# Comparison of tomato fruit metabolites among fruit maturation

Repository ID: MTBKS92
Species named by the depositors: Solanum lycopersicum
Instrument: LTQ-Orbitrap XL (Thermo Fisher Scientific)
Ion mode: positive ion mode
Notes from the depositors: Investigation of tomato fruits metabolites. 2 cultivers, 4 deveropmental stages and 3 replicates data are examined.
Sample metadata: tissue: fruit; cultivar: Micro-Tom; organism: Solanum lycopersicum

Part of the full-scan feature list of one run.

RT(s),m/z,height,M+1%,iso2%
2662,616.177,2.3e5,34,6
2662,619.164,4.6e4,39,-
2670,235.185,5.1e4,-,-
2684,478.293,7.2e4,28,-
2688,102.091,2.8e5,-,-
2700,520.340,1.8e5,29,-
2704,1119.726,1.8e5,-,-
2735,102.091,2.8e5,-,-
2739,1118.723,2.5e5,-,-
2749,235.174,3.9e4,-,-
2751,608.268,1.3e5,-,-
2751,605.249,6.1e4,-,-
2751,235.186,3.8e4,-,-
2769,843.454,3.9e4,-,-
2771,350.305,4.0e4,29,-
2775,235.175,4.0e4,-,-
2781,454.293,9.0e4,24,-
2787,102.091,2.8e5,-,-
2791,235.184,5.8e4,-,-
2791,235.176,5.6e4,-,-
2799,496.340,2.5e5,23,-
2811,433.258,3.0e5,27,3
2819,450.285,9.2e4,-,-
2830,226.217,8.2e4,14,-
2838,102.091,2.7e5,-,-
2848,102.091,2.9e5,-,-
2848,237.187,4.8e4,-,-
2856,195.088,1.6e5,-,-
2875,102.091,2.7e5,-,-
2879,368.316,5.6e4,17,-
2891,102.091,2.4e5,-,-
2899,102.091,2.7e5,-,-
2917,102.091,2.6e5,-,-
2919,195.088,1.6e5,-,-
2995,102.091,2.6e5,-,-
2997,235.176,3.8e4,-,-
3031,195.088,1.6e5,-,-
3039,1101.696,2.7e5,-,-
3051,370.332,5.3e4,24,-
3059,102.091,2.5e5,-,-
